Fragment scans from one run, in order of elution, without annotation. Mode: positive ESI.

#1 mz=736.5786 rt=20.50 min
mz,intensity
498.582,12
186.079,120
185.083,250
184.095,999

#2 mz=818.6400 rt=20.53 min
mz,intensity
783.736,15
761.448,11
760.693,999
759.786,52
677.682,132
677.051,22
633.778,51
578.474,149
480.380,43
184.098,974

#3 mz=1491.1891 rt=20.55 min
mz,intensity
1432.101,17
943.634,999
942.358,47
914.567,21
884.591,16
863.728,16
774.587,100
761.623,13
760.573,871
745.630,37
732.422,12
731.620,522
730.715,60
713.555,25

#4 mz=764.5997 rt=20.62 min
mz,intensity
188.083,21
187.082,108
186.079,429
185.078,434
184.103,11
184.074,999
127.005,11
125.001,18

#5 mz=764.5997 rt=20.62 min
mz,intensity
637.038,16
623.715,22
581.767,10
500.539,13
499.466,11
498.583,11
188.193,23
187.096,90
186.062,453
185.068,477
184.079,999

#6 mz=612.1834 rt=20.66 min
mz,intensity
420.995,114
417.036,127
402.983,101
357.069,999
356.072,400
355.071,658
301.060,181
300.064,99
299.063,224
287.008,202
286.011,99
285.011,250
281.052,80
241.093,106
240.097,94
239.096,258
223.082,100
222.086,70
221.085,241
167.056,104
149.045,188
91.058,128

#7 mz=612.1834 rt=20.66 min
mz,intensity
595.149,16
594.146,11
579.052,76
491.162,19
417.102,19
373.106,45
372.187,33
371.136,37
358.142,14
357.130,999
356.143,478
355.119,652
283.150,42
282.147,26
281.120,49
269.080,20
268.210,22
267.174,22
223.159,33
222.096,27
221.137,71

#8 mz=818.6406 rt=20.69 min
mz,intensity
774.663,10
760.673,999
759.845,98
758.665,68
677.619,504
634.587,25
633.622,244
184.077,86

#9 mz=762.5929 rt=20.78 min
mz,intensity
744.523,14
496.445,11
385.363,44
378.378,160
186.066,75
185.084,236
184.055,999

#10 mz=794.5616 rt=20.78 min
mz,intensity
654.237,25
653.630,999
652.674,270
651.661,88
184.093,209

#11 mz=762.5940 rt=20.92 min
mz,intensity
744.734,12
719.569,72
718.592,34
717.740,11
621.644,10
506.439,31
482.522,14
480.328,11
441.381,14
385.421,16
378.302,24
186.056,61
185.090,210
184.053,999

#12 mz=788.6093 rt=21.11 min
mz,intensity
745.540,19
506.411,30
441.404,15
186.034,59
185.034,216
184.037,999

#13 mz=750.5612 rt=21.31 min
mz,intensity
626.526,14
603.531,11
551.335,10
359.258,12
186.079,79
185.078,211
184.074,999
164.010,21
146.982,27
125.000,14
120.967,15

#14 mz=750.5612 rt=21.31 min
mz,intensity
732.673,34
707.622,129
706.538,269
705.478,35
664.552,15
663.587,125
662.692,20
651.640,40
626.611,154
625.579,168
609.561,10
608.744,26
607.576,14
392.430,96
390.358,15
387.338,45
364.378,35
359.322,26
186.156,19
185.049,192
184.048,999

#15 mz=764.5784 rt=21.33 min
mz,intensity
746.692,140
721.534,10
663.447,22
623.625,34
510.325,17
404.325,120
387.307,517
378.297,999
361.240,22
184.025,17

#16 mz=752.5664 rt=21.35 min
mz,intensity
735.505,15
734.629,228
709.690,35
709.000,16
693.629,50
665.612,21
664.494,12
611.631,383
610.623,21
392.481,15
391.327,12
390.355,999
389.407,220
364.354,449
363.385,349
362.240,17
186.111,16
185.106,18
184.150,19

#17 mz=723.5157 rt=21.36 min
mz,intensity
691.148,47
680.473,93
664.459,90
625.520,999
608.402,108
603.539,833
599.505,503
577.520,183
560.516,58
515.944,48
513.494,46
424.426,53
349.356,46
265.254,86
229.822,49
187.081,88
186.078,204
185.078,208
184.074,340
146.983,623
120.967,223
97.102,48

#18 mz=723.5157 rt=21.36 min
mz,intensity
706.604,120
705.410,61
680.584,84
679.562,17
665.431,25
664.551,524
663.812,185
625.591,999
608.490,29
603.603,112
599.609,472
577.555,44
437.420,12
379.969,13
187.032,13
186.145,15
185.113,15
184.136,92

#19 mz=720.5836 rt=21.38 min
mz,intensity
579.553,112
578.678,13
577.687,11
482.391,13
480.367,51
479.438,53
478.348,16
186.135,92
185.078,194
184.000,999

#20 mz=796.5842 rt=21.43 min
mz,intensity
738.147,999
737.531,920
655.673,71
654.701,44
653.760,11
633.774,14
616.725,12
615.711,45
614.740,14
613.616,246
591.625,20
265.332,12
264.313,24
184.075,115

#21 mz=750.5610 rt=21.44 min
mz,intensity
719.287,13
701.354,14
644.067,15
602.871,13
578.303,12
560.521,12
495.256,12
367.119,13
335.036,12
291.192,14
275.783,13
227.756,14
186.232,12
186.078,125
185.078,241
184.074,999
163.117,12
134.871,13
126.107,13
125.000,12
107.017,13

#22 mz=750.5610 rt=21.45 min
mz,intensity
732.724,28
721.639,74
707.553,217
706.762,89
691.692,39
663.494,234
652.566,68
626.648,131
609.415,42
608.589,55
607.501,38
603.510,49
494.549,24
462.493,57
392.430,66
390.335,111
387.340,45
364.310,86
359.426,67
186.157,42
185.147,255
184.051,999

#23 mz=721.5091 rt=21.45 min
mz,intensity
717.171,28
709.912,28
607.410,42
586.221,27
567.881,29
565.609,28
551.329,47
485.724,33
425.951,34
404.491,28
331.053,32
298.852,42
291.234,78
255.733,30
230.988,27
187.083,92
186.079,475
185.078,360
184.074,999
133.087,57
122.161,25
111.148,24

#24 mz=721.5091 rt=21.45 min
mz,intensity
706.258,37
705.640,419
704.837,205
679.640,71
674.765,33
663.454,359
624.708,49
617.555,37
605.850,39
573.266,35
482.549,73
481.460,46
479.358,31
434.401,39
410.280,57
335.176,63
219.071,53
187.100,43
186.151,267
185.033,291
184.065,999
177.056,73

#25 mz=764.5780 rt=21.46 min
mz,intensity
406.309,32
387.291,339
378.278,49
373.276,18
361.275,26
359.260,82
280.301,33
186.078,84
185.078,153
184.074,999
146.982,37
145.102,17
133.101,20
131.086,19
121.102,20
119.086,28
117.070,19
109.101,17
102.128,266
95.086,37
93.070,27
91.054,25

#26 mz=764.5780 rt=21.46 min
mz,intensity
746.617,330
742.774,20
735.046,37
721.581,63
663.570,94
640.644,164
639.510,81
623.504,65
604.729,20
506.993,23
462.441,20
406.389,530
404.280,191
392.281,56
388.033,21
387.284,593
378.279,999
359.280,191
280.347,21
186.074,41
185.029,97
184.054,439

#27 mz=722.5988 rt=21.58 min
mz,intensity
722.594,10
186.079,104
185.078,266
184.103,11
184.095,20
184.074,999
125.000,13

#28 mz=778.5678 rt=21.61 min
mz,intensity
760.611,349
759.631,120
736.115,11
735.492,192
734.440,48
653.597,11
637.587,145
394.895,13
394.286,480
393.316,999
392.293,641
390.321,283
389.328,137
387.329,278
386.282,456
385.303,235
295.359,28
292.340,18
186.180,23
185.075,30
183.983,51

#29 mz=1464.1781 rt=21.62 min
mz,intensity
1405.132,54
927.811,88
903.574,59
844.772,10
758.785,137
746.635,14
744.709,600
744.098,120
742.704,18
734.645,113
721.238,25
720.607,999
718.677,20

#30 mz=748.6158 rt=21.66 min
mz,intensity
705.514,674
625.552,40
607.575,97
585.595,12
483.368,42
465.247,14
386.250,75
186.069,83
185.046,268
184.036,999

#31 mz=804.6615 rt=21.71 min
mz,intensity
786.780,137
768.825,52
761.627,885
760.742,125
746.738,134
745.589,926
681.585,69
664.702,66
663.664,999
663.047,82
621.693,52
619.652,364
605.684,134
490.408,80
464.413,58
420.326,284
419.411,445
418.351,287
387.360,85
386.320,170
385.311,69
184.035,103

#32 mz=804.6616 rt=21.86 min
mz,intensity
786.593,125
746.698,15
745.650,10
663.563,88
619.710,18
605.620,13
538.398,17
523.335,23
415.327,494
390.300,999

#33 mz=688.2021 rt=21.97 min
mz,intensity
431.088,170
363.026,436
362.028,505
361.028,999
360.030,340
359.069,206
359.031,266
358.071,175
357.069,416
343.017,258
301.061,202
287.007,257
241.093,206
239.096,250
227.041,249
226.044,166
225.045,249
223.081,170
221.086,254
167.056,218
149.046,280
91.058,257

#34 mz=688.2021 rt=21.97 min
mz,intensity
447.201,46
433.061,999
432.089,577
431.086,984
430.139,315
429.159,215
361.084,26
359.103,92
358.112,88
357.089,240
356.180,95
355.174,75
345.085,107
344.014,148
343.023,287
342.043,89
341.014,55
283.070,39
269.145,51
266.972,31
223.058,50
221.155,29

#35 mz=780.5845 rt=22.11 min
mz,intensity
762.631,307
761.704,74
737.693,89
736.873,23
721.545,296
639.608,124
419.393,11
415.411,13
394.339,508
393.343,999
392.333,661
389.334,323
388.343,444
387.363,244
366.357,12
365.357,23
364.400,14
313.342,11

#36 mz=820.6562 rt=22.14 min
mz,intensity
802.738,44
777.745,51
776.610,17
762.681,999
761.701,433
760.683,113
679.671,185
678.646,15
665.050,19
635.768,117
634.793,34
615.698,20
524.363,18
523.446,12
478.506,11
184.041,199

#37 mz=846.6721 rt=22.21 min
mz,intensity
788.663,617
705.609,140
684.757,22
661.674,999
578.437,15
184.123,93

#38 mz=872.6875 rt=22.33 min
mz,intensity
855.726,11
826.740,84
814.687,49
813.678,93
812.685,188
784.660,20
731.553,61
687.706,999
686.949,62
673.783,12
605.831,14
590.439,18
589.326,11
588.395,32
587.516,23
557.451,11
506.535,81
505.419,46
504.335,82
309.366,77
184.109,11

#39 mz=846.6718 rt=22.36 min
mz,intensity
803.743,11
802.754,13
788.772,341
787.752,86
786.700,58
785.882,13
705.689,398
704.714,44
662.625,21
661.702,999

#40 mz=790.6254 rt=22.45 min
mz,intensity
748.505,11
747.564,160
746.479,48
666.590,10
645.603,11
534.403,14
525.466,12
508.329,73
507.453,12
506.335,267
486.435,15
484.337,46
443.299,35
441.286,96
406.441,11
329.377,14
186.034,54
185.049,186
184.034,999
167.952,27
166.055,11

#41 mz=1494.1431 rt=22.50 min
mz,intensity
1364.931,72
788.743,51
776.557,64
748.690,358
747.727,553
746.952,401
734.665,519
607.739,999
607.045,485
606.425,223

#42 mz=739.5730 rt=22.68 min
mz,intensity
697.645,999
696.600,547
578.670,151
577.652,288
560.716,228
559.718,307
483.495,198

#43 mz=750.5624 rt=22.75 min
mz,intensity
707.500,111
679.023,17
626.586,66
609.522,70
587.539,40
441.241,22
439.225,19
307.303,21
186.079,84
185.078,263
184.074,999
176.993,15
164.009,133
146.983,49
145.999,24
135.118,18
125.000,18
123.117,11
121.102,14
120.967,110
97.065,19
95.086,32

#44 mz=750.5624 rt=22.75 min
mz,intensity
732.636,61
708.330,39
707.538,999
706.926,84
690.644,27
663.333,54
627.377,36
626.585,340
625.578,182
609.534,155
607.543,53
604.674,40
603.691,40
414.268,58
392.212,31
387.240,49
364.281,55
359.267,26
186.126,36
185.128,149
184.047,636
164.103,28

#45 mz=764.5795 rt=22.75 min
mz,intensity
721.518,132
623.541,54
602.590,36
601.558,37
586.595,40
584.578,28
572.578,14
481.271,23
340.358,25
280.265,97
279.270,36
264.270,49
262.254,999
250.254,111
185.078,21
184.074,93
164.009,140
145.998,21
135.118,14
120.967,81
109.102,18
95.086,20

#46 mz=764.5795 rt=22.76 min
mz,intensity
746.666,21
745.735,14
721.622,921
720.920,65
641.716,45
640.689,21
639.685,72
623.620,65
602.668,350
601.777,42
586.669,134
584.633,999
583.416,26
572.612,51
499.302,23
481.325,17
386.298,42
280.336,17
264.291,33
262.295,697
184.068,52
164.019,20

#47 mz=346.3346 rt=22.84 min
mz,intensity
328.395,55
272.334,999
271.240,222
164.124,44
157.205,36
151.129,26
150.172,41
149.111,146
139.095,41
136.151,46
135.063,266
125.167,43
122.115,43
121.078,222
115.140,30
114.129,34
98.109,45
97.089,116
96.128,87
95.093,84
93.106,74
81.067,122

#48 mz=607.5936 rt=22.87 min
mz,intensity
604.263,39
551.331,468
547.396,36
531.689,40
513.477,37
495.268,999
439.202,81
415.387,38
402.015,37
362.201,38
268.271,40
247.221,54
224.902,37
158.180,33
109.102,45

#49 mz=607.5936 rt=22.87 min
mz,intensity
598.557,13
590.573,847
589.165,79
573.529,17
572.618,999
571.631,112
570.619,31
552.063,26
551.305,945
537.448,13
532.555,22
495.386,145
494.433,14
348.387,245
347.361,354
346.396,153
343.364,23
341.414,20
301.343,255
300.313,322
299.266,208
248.287,17

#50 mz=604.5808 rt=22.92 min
mz,intensity
587.523,363
586.574,882
574.599,136
569.649,319
568.558,13
529.590,11
361.314,12
347.340,29
345.321,237
339.405,11
335.356,23
313.345,19
299.293,225
266.333,26
265.333,41
264.277,999
247.256,13

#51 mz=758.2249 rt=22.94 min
mz,intensity
503.110,47
475.005,53
429.090,163
418.997,28
415.039,481
400.986,26
359.030,737
355.072,387
344.978,170
341.019,213
299.063,999
295.105,25
285.011,122
281.052,315
239.096,274
225.044,306
223.065,38
221.085,260
184.074,38
167.056,259
149.046,431
91.058,105

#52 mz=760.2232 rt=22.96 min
mz,intensity
417.037,439
416.039,221
415.039,288
361.028,483
360.030,329
359.030,639
357.070,304
356.071,155
355.071,270
343.018,167
301.060,506
300.064,387
299.063,999
283.050,153
281.052,319
239.096,319
225.044,320
221.085,318
184.074,412
167.056,374
149.046,639
91.058,193

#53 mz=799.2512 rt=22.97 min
mz,intensity
781.719,40
756.610,32
755.587,38
740.710,223
739.625,999
738.744,206
737.403,10
658.604,198
657.635,781
621.683,89
615.695,24
614.903,10
593.744,25
558.487,22
532.490,12
185.067,29
184.070,910

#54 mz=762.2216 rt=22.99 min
mz,intensity
419.034,106
417.037,181
363.025,119
362.028,114
361.027,263
360.030,111
359.032,126
357.069,128
302.061,104
301.061,343
300.064,194
299.063,258
283.050,112
239.096,106
227.041,101
225.043,111
221.085,98
185.078,125
184.074,999
167.056,160
151.042,106
149.046,237

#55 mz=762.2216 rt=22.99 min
mz,intensity
638.717,607
621.576,155
620.580,799
507.103,848
506.146,541
505.128,726
504.167,192
503.142,143
433.067,459
432.147,372
431.076,608
430.091,298
357.116,159
343.097,155
341.061,134
285.093,283
284.069,359
283.060,999
282.048,644
281.010,849
185.060,128
184.106,940

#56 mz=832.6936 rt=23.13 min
mz,intensity
774.541,999
767.115,40
691.569,81
635.717,42
616.839,37
569.297,40
534.442,37
523.327,39
428.985,39
415.322,67
387.291,36
361.241,37
324.933,38
274.731,38
265.335,41
224.933,38
195.191,39
194.911,36
185.078,44
184.074,572
167.979,63
164.009,106

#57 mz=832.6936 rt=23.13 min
mz,intensity
814.636,54
813.764,69
790.613,31
789.601,204
788.675,65
775.692,141
774.597,999
773.437,86
750.540,31
731.538,733
730.440,140
712.581,30
691.629,198
690.936,31
647.680,172
551.458,45
523.342,92
446.373,112
418.336,104
415.406,46
387.292,32
184.053,79

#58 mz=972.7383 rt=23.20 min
mz,intensity
923.543,559
895.925,480
724.249,492
625.998,509
483.045,576
481.276,798
458.854,471
441.152,470
404.209,476
379.143,558
223.231,537
205.002,435
184.075,999
156.008,473
118.082,423
96.957,490

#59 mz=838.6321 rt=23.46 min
mz,intensity
838.635,75
779.559,207
778.603,90
777.599,13
655.565,580
654.611,230
653.607,78
652.604,22
633.585,410
504.349,11
497.304,15
467.256,45
265.254,22
184.074,19
146.983,999
111.118,11
109.102,12
97.102,11
95.086,16

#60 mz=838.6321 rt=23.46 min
mz,intensity
779.947,999
778.946,440
777.762,50
655.709,162
654.892,13
633.660,12

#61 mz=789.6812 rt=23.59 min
mz,intensity
745.516,15
186.079,14
185.992,19
185.078,137
184.074,999
184.049,10
167.981,51
125.000,13

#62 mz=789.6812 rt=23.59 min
mz,intensity
771.703,52
770.732,26
746.664,22
745.598,42
665.706,50
643.715,22
186.063,32
185.031,168
184.048,999
168.038,17

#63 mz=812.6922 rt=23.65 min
mz,intensity
753.571,45
713.962,35
697.709,29
629.597,29
613.291,30
605.550,32
490.427,29
482.797,32
358.947,29
356.345,31
284.694,30
284.051,28
265.273,62
264.269,121
207.999,101
184.074,999
179.180,29
177.130,29
170.163,27
146.982,77
110.854,28
103.126,29

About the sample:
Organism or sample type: Homo sapiens
MS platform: LTQ Orbitrap Velos
Preparation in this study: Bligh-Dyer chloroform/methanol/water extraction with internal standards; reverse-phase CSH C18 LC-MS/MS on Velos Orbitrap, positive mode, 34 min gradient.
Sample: time: 48 h; material: cells; treatment: viral protein NSP1 plasmid; strain: HEK293T
Project: A global lipid map reveals host dependency factors conserved across SARS-CoV-2 variants
